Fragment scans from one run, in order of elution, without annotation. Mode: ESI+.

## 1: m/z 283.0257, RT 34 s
218.9832	1.000
200.9728	0.618
218.9489	0.419
260.0085	0.380
232.0151	0.301
241.9989	0.252
236.9583	0.156
84.9602	0.143
259.9664	0.142
241.9536	0.126

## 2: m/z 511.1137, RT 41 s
245.0503	1.000
259.0660	0.809
319.0873	0.229
263.0611	0.229
437.0766	0.158
143.0188	0.148
169.0340	0.136
155.0188	0.110
203.0402	0.107
157.0345	0.102

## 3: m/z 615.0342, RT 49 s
143.0015	1.000
124.9910	0.995
205.0018	0.824
404.9968	0.776
248.9914	0.753
186.9913	0.734
423.0080	0.513
98.9757	0.474
161.0120	0.369
84.9602	0.245

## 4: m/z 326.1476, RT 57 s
194.1035	1.000
282.0968	0.141
129.0546	0.103
264.0868	0.058
83.0496	0.031
256.8947	0.026
85.0289	0.024

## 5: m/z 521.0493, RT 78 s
249.0278	1.000
307.0328	0.633
132.9807	0.534
190.9860	0.465
231.0172	0.425
114.9703	0.413
129.0223	0.410
208.9965	0.359
150.9912	0.343
147.0326	0.231

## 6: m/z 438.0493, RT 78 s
220.0025	1.000
319.9814	0.628
259.9973	0.453
90.9482	0.425
290.0447	0.418
203.0000	0.406
321.9965	0.397
194.0235	0.364
173.9973	0.323
176.0129	0.312

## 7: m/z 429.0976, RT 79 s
237.0342	1.000
161.0183	0.542
229.1012	0.238
147.0390	0.123
191.0291	0.110
175.0341	0.104
118.9717	0.066
120.9873	0.044
257.0968	0.042
227.0859	0.040

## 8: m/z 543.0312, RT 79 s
292.9609	1.000
369.0468	0.692
311.0406	0.665
445.0648	0.379
293.0299	0.373
271.0095	0.367
223.0612	0.359
252.9988	0.312
350.9669	0.299
274.9505	0.293

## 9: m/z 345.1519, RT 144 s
345.1514	1.000
328.2479	0.288
266.2475	0.134
274.2008	0.080
137.0599	0.056
268.2281	0.029
212.2013	0.023
292.9848	0.016

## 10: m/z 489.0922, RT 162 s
281.1054	1.000
323.1163	0.714
263.0952	0.672
98.9756	0.629
219.0170	0.440
158.9964	0.434
443.1589	0.324
249.0795	0.294
281.0333	0.247
299.1147	0.246

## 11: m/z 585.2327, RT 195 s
585.2324	1.000
391.1936	0.278
567.2258	0.137
549.2139	0.113
197.1503	0.083
355.1727	0.070
373.1803	0.048
407.2385	0.040
181.0102	0.034
164.0704	0.033

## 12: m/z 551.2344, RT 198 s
551.2299	1.000
195.0650	0.927
357.1880	0.329
375.1983	0.110
133.0648	0.107
177.0545	0.101
515.2090	0.090
533.2205	0.063
105.0703	0.035
197.1505	0.028

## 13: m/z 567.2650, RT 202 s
567.2639	1.000
359.2034	0.713
517.2248	0.186
549.2526	0.127
535.2349	0.093
391.1927	0.086
341.1919	0.039
197.1513	0.030
373.1812	0.030
387.1970	0.025

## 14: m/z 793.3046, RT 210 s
181.0492	1.000
415.1379	0.364
793.3104	0.153
233.0802	0.135
167.0701	0.131
401.1216	0.075
583.2739	0.070
235.0966	0.055
85.0290	0.048
221.0813	0.046

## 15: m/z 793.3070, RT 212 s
181.0493	1.000
793.3096	0.390
415.1384	0.318
599.2654	0.171
377.0688	0.165
583.2700	0.141
233.0801	0.112
581.2559	0.107
167.0705	0.097
439.2312	0.080

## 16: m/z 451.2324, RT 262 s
451.2299	1.000
231.0472	0.740
229.0316	0.581
245.1874	0.189
261.1818	0.089
243.1712	0.065
107.0859	0.029
109.1016	0.022
93.0704	0.021
147.1160	0.021

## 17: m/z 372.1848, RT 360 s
331.1571	1.000
349.1682	0.698
372.1833	0.102
283.2628	0.091
331.1944	0.062
239.0971	0.042
309.8272	0.038
162.9114	0.034
85.0492	0.031
226.7755	0.031

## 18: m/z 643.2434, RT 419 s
583.2181	1.000
643.2477	0.853
555.2234	0.361
496.1678	0.158
441.1924	0.154
468.1792	0.113
615.2464	0.107
309.8233	0.106
467.1697	0.066
270.8626	0.063

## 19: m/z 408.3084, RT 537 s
250.1775	1.000
81.0191	0.944
94.0268	0.336
221.1752	0.253
164.1047	0.240
266.1728	0.238
150.0888	0.176
192.1361	0.172
178.1200	0.170
206.1515	0.167

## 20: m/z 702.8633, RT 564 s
226.9512	1.000
158.9638	0.570
90.9770	0.514
362.9259	0.103
226.9287	0.055
457.8204	0.040
391.8126	0.040
309.8714	0.034
247.9781	0.030

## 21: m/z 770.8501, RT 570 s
226.9512	1.000
158.9639	0.754
90.9771	0.527
362.9266	0.106
430.9157	0.051
262.0448	0.046
546.0856	0.044
485.4969	0.041
485.4330	0.040
638.1609	0.040

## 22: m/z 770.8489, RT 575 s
226.9512	1.000
158.9641	0.667
90.9770	0.506
362.9267	0.146
430.9146	0.046
218.8888	0.026
84.9894	0.026
324.9010	0.024
520.8384	0.024
425.1866	0.023

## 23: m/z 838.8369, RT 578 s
226.9512	1.000
158.9639	0.590
90.9770	0.494
362.9250	0.173
430.9124	0.072
294.9382	0.039
509.3810	0.033
598.6084	0.026
461.3895	0.024
195.8593	0.023

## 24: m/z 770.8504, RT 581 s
226.9512	1.000
158.9639	0.671
90.9770	0.513
362.9257	0.121
430.9129	0.048

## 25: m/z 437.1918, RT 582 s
437.1922	1.000
164.9195	0.109
232.9084	0.043
286.3217	0.026
127.1139	0.024
244.8828	0.023
303.1222	0.022

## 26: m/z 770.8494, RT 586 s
226.9512	1.000
158.9639	0.643
90.9770	0.534
362.9255	0.116
430.9120	0.051

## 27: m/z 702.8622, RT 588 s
226.9512	1.000
158.9639	0.733
90.9771	0.535
362.9258	0.131
430.9120	0.028
294.9376	0.025

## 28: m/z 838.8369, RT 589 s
226.9512	1.000
158.9639	0.690
90.9771	0.451
362.9251	0.210
430.9135	0.122
226.9286	0.049
294.9392	0.042
441.9937	0.021

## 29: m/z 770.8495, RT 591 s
226.9512	1.000
158.9639	0.605
90.9771	0.473
362.9261	0.131
430.9138	0.038

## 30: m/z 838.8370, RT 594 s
226.9513	1.000
158.9640	0.697
90.9771	0.514
362.9256	0.177
430.9105	0.096
294.9388	0.035
447.8594	0.022

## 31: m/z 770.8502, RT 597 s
226.9512	1.000
158.9639	0.702
90.9770	0.569
362.9255	0.131
430.9131	0.059
294.9382	0.043

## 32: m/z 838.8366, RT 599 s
226.9511	1.000
158.9639	0.549
90.9771	0.440
362.9254	0.137
430.9126	0.067
294.9369	0.028

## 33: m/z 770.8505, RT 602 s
226.9513	1.000
158.9640	0.625
90.9771	0.512
362.9255	0.137
430.9120	0.049

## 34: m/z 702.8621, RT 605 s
226.9513	1.000
158.9640	0.664
90.9771	0.521
362.9257	0.126
294.9387	0.031
430.9144	0.027

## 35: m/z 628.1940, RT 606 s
355.0695	1.000
285.0093	0.576
223.0634	0.512
299.0612	0.343
225.0428	0.277
91.0578	0.255
371.1006	0.190
359.0282	0.187
268.9780	0.153
281.0506	0.125

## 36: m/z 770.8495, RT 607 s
226.9512	1.000
158.9639	0.638
90.9771	0.534
362.9261	0.121
430.9129	0.046
294.9388	0.020

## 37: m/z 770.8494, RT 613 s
226.9512	1.000
158.9640	0.617
90.9771	0.520
362.9258	0.137
430.9126	0.060
294.9382	0.028

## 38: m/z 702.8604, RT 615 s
226.9512	1.000
158.9639	0.652
90.9771	0.506
362.9260	0.110
294.9389	0.026
430.9106	0.024

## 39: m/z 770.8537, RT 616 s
226.9514	1.000
158.9639	0.694
90.9771	0.546
362.9252	0.132
430.9134	0.043
294.9386	0.034

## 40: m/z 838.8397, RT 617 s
226.9512	1.000
158.9639	0.685
90.9771	0.442
362.9264	0.189
430.9137	0.087
294.9394	0.038
310.9181	0.021
219.1605	0.021

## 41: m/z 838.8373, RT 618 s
226.9512	1.000
158.9640	0.609
90.9771	0.427
362.9261	0.178
430.9124	0.122
294.9384	0.030

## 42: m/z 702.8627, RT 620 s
226.9512	1.000
158.9640	0.590
90.9771	0.520
362.9261	0.126
294.9381	0.025
430.9130	0.021

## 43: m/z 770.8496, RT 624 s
226.9510	1.000
158.9638	0.670
90.9770	0.527
362.9258	0.152
430.9143	0.056
294.9389	0.026

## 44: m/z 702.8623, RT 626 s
226.9512	1.000
158.9639	0.612
90.9771	0.496
362.9254	0.117
294.9386	0.026
430.9117	0.026

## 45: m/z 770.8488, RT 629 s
226.9511	1.000
158.9639	0.648
90.9770	0.516
362.9252	0.129
430.9124	0.058
294.9388	0.037

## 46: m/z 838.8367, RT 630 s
226.9510	1.000
158.9638	0.740
90.9770	0.475
362.9253	0.213
430.9111	0.126
743.6678	0.030
294.9410	0.027
602.2676	0.027
452.4129	0.023

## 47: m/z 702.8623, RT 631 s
226.9512	1.000
158.9639	0.675
90.9771	0.510
362.9255	0.123
294.9381	0.027

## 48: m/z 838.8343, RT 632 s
226.9512	1.000
158.9638	0.669
90.9771	0.446
362.9260	0.144
430.9117	0.080
294.9388	0.045
91.9527	0.024
151.1684	0.024
208.8683	0.023
600.8154	0.022

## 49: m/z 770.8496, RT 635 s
226.9511	1.000
158.9639	0.563
90.9771	0.481
362.9252	0.147
430.9136	0.059
294.9371	0.042
91.9467	0.021

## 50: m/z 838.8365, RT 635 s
226.9511	1.000
158.9639	0.575
90.9770	0.466
362.9257	0.147
430.9129	0.068
294.9383	0.040
809.9501	0.026
309.7657	0.024
362.3480	0.024
713.6289	0.022

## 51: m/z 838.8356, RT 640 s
226.9512	1.000
158.9638	0.642
90.9771	0.478
362.9260	0.167
430.9134	0.082
214.9259	0.024
109.9637	0.023

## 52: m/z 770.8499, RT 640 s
226.9511	1.000
158.9639	0.595
90.9771	0.536
362.9261	0.144
430.9114	0.036
294.9393	0.027
566.3236	0.022
381.4428	0.022
455.6977	0.020

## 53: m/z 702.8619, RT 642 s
226.9510	1.000
158.9638	0.635
90.9770	0.509
362.9253	0.132
294.9388	0.025

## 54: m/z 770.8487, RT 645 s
226.9511	1.000
158.9638	0.655
90.9770	0.498
362.9246	0.136
226.9285	0.048
430.9141	0.040
309.7868	0.030
496.4196	0.021

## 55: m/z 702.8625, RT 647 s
226.9512	1.000
158.9639	0.693
90.9771	0.534
362.9257	0.132
294.9389	0.033
430.9155	0.022

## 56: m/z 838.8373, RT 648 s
226.9511	1.000
158.9639	0.669
90.9771	0.455
362.9253	0.170
430.9133	0.108
412.4635	0.037
304.8857	0.035
803.4100	0.034
207.1318	0.032
175.7906	0.031

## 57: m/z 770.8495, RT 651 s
226.9512	1.000
158.9640	0.634
90.9771	0.503
362.9257	0.119
226.9285	0.048
430.9120	0.032
294.9389	0.029
309.7806	0.024

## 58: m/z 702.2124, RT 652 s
355.0693	1.000
299.0611	0.619
285.0092	0.602
359.0278	0.538
223.0633	0.525
91.0577	0.379
225.0425	0.347
226.9511	0.315
149.0447	0.245
158.9637	0.222

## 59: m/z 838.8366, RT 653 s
226.9511	1.000
158.9637	0.628
90.9770	0.470
362.9263	0.187
430.9161	0.096
226.9721	0.069
568.6017	0.048
236.8668	0.046
417.9998	0.043
346.8568	0.039

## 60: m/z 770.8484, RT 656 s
226.9511	1.000
158.9640	0.701
90.9770	0.525
362.9263	0.125
201.1601	0.030

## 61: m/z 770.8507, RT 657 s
226.9511	1.000
158.9639	0.650
90.9771	0.561
362.9262	0.126
309.7886	0.041
307.3617	0.036
430.9156	0.036
447.0091	0.035
603.4446	0.033
469.2063	0.031

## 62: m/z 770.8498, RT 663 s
226.9512	1.000
158.9638	0.631
90.9770	0.483
362.9262	0.111
505.9655	0.043
309.7864	0.039
484.2206	0.036
430.9140	0.035
372.3882	0.035
108.8518	0.030

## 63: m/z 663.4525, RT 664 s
495.2658	1.000
551.3287	0.597
439.2018	0.559
327.0769	0.379
383.1402	0.355
607.3929	0.241
663.4448	0.060
625.1056	0.053
622.0916	0.050
497.7025	0.046

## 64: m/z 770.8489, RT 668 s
226.9511	1.000
158.9637	0.750
90.9770	0.598
362.9268	0.104
226.9721	0.063
430.9109	0.057
269.7994	0.036

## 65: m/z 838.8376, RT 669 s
226.9511	1.000
158.9638	0.642
90.9770	0.389
362.9269	0.181
309.8124	0.077
430.9111	0.074
322.3052	0.049
152.9463	0.046

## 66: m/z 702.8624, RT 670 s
226.9511	1.000
158.9639	0.690
90.9770	0.523
362.9256	0.144
294.9388	0.038
430.9184	0.028

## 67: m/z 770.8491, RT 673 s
226.9512	1.000
158.9639	0.627
90.9770	0.538
362.9258	0.122
430.9158	0.055
309.8217	0.039
716.1531	0.038
294.9393	0.033
276.8902	0.028
280.7579	0.028

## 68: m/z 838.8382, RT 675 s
226.9511	1.000
158.9639	0.643
90.9770	0.461
362.9254	0.154
430.9147	0.095
307.3112	0.053
207.2419	0.046
219.8380	0.044
294.9401	0.044
105.0948	0.043

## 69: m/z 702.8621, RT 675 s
226.9512	1.000
158.9639	0.703
90.9770	0.552
362.9262	0.114
294.9388	0.037
430.9111	0.023

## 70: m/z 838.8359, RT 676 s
226.9512	1.000
158.9638	0.607
90.9770	0.441
362.9258	0.131
430.9139	0.086
226.9723	0.066
217.2137	0.043
110.9046	0.033

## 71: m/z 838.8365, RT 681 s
226.9512	1.000
158.9638	0.623
90.9771	0.450
362.9258	0.118
430.9135	0.105
504.4903	0.040
371.9952	0.038
285.0685	0.037
267.1263	0.036

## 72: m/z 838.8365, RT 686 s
226.9511	1.000
158.9639	0.710
90.9771	0.485
362.9259	0.197
430.9133	0.131
555.8481	0.041
83.8924	0.033

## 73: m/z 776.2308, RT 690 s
355.0692	1.000
299.0612	0.984
285.0092	0.743
223.0633	0.454
359.0277	0.408
91.0578	0.399
225.0427	0.370
281.0505	0.313
149.0445	0.291
167.0552	0.269

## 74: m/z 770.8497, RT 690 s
226.9510	1.000
158.9639	0.632
90.9771	0.565
362.9253	0.116
430.9135	0.026
716.2948	0.022
240.8762	0.021

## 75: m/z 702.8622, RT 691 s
226.9510	1.000
158.9639	0.725
90.9770	0.564
362.9252	0.131
294.9386	0.029
430.9107	0.023

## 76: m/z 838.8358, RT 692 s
226.9510	1.000
158.9639	0.793
90.9770	0.500
362.9252	0.164
430.9138	0.099
815.5275	0.040
512.3602	0.035
479.1536	0.035
758.7349	0.033
332.8485	0.030

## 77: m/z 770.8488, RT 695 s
226.9511	1.000
158.9639	0.652
90.9770	0.495
362.9249	0.132
430.9121	0.040
294.9390	0.029

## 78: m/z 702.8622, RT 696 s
226.9511	1.000
158.9639	0.668
90.9770	0.530
362.9246	0.122
294.9371	0.034

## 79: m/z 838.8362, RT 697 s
226.9510	1.000
158.9638	0.688
90.9771	0.460
362.9261	0.171
430.9136	0.095
294.9395	0.049
611.3450	0.035
95.8569	0.026

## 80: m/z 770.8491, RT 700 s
226.9512	1.000
158.9638	0.687
90.9771	0.535
362.9245	0.124
430.9146	0.033

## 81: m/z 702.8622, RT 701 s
226.9512	1.000
158.9639	0.721
90.9771	0.588
362.9266	0.138
430.9137	0.030
294.9399	0.024

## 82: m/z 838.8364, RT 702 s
226.9512	1.000
158.9639	0.699
90.9771	0.560
362.9264	0.221
430.9136	0.097
294.9407	0.034
91.9465	0.034
701.7060	0.029
153.9741	0.028

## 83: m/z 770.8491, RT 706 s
226.9511	1.000
158.9639	0.626
90.9771	0.512
362.9247	0.116
430.9131	0.038

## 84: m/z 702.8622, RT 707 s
226.9512	1.000
158.9640	0.629
90.9771	0.566
362.9255	0.119
294.9387	0.032
430.9138	0.020

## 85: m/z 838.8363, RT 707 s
226.9511	1.000
158.9638	0.660
90.9771	0.543
362.9257	0.162
294.9379	0.043
430.9128	0.041
711.2410	0.035
748.9354	0.027
477.0523	0.025
299.9958	0.025

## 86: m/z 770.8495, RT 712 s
226.9512	1.000
158.9639	0.673
90.9771	0.436
362.9261	0.139
430.9135	0.048
294.9376	0.034

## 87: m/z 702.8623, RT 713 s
226.9512	1.000
158.9639	0.666
90.9771	0.542
362.9259	0.096
294.9386	0.024
430.9114	0.021

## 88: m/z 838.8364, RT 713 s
226.9511	1.000
158.9638	0.660
90.9771	0.470
362.9270	0.191
430.9129	0.095
251.8749	0.024
227.9331	0.024
138.8752	0.022
139.9352	0.021

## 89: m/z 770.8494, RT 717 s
226.9511	1.000
158.9639	0.660
90.9771	0.594
362.9253	0.125
430.9121	0.055
294.9384	0.021

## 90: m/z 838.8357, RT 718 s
226.9512	1.000
158.9639	0.631
90.9770	0.432
362.9260	0.216
430.9136	0.112
226.9288	0.051
813.6008	0.031
279.2494	0.028
154.1005	0.027
496.2983	0.026

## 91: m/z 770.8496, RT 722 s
226.9511	1.000
158.9640	0.667
90.9771	0.540
362.9258	0.125
430.9131	0.040
294.9400	0.020

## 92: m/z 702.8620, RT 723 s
226.9511	1.000
158.9639	0.664
90.9770	0.581
362.9259	0.116
294.9385	0.036
430.9135	0.027

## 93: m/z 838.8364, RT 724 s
226.9511	1.000
158.9639	0.673
90.9771	0.489
362.9254	0.186
430.9137	0.075
593.7543	0.027
119.1105	0.025
271.1716	0.022

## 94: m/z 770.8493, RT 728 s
226.9512	1.000
158.9639	0.599
90.9771	0.493
362.9269	0.141
430.9118	0.058
294.9386	0.022

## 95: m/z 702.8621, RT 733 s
226.9511	1.000
158.9638	0.681
90.9770	0.580
362.9260	0.131
294.9388	0.031
430.9143	0.030

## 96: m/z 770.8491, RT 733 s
226.9511	1.000
158.9638	0.667
90.9771	0.566
362.9264	0.107
430.9135	0.050
294.9385	0.032

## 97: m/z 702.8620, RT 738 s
226.9512	1.000
158.9639	0.619
90.9771	0.531
362.9262	0.110
294.9386	0.030
430.9117	0.022

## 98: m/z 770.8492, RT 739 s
226.9510	1.000
158.9638	0.668
90.9770	0.523
362.9249	0.131
430.9134	0.037
294.9384	0.024

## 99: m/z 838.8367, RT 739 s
226.9511	1.000
158.9638	0.667
90.9771	0.519
362.9263	0.129
430.9136	0.088
294.9400	0.058
77.8785	0.025
712.1489	0.025
627.8255	0.024
334.8980	0.024

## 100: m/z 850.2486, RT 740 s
355.0689	1.000
285.0098	0.617
299.0615	0.477
91.0577	0.415
359.0270	0.314
149.0451	0.235
223.0642	0.219
225.0436	0.204
429.0880	0.184
268.9778	0.169

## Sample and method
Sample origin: Stachytarpheta cayennensis
Mass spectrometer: Q Exactive
Sample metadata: extract: methanol-water (4:1); material: plant; latitude and longitude as deposited: 21.59 N, 157.96 W; method: C18 reverse phase, positive mode, Q Exactive
Data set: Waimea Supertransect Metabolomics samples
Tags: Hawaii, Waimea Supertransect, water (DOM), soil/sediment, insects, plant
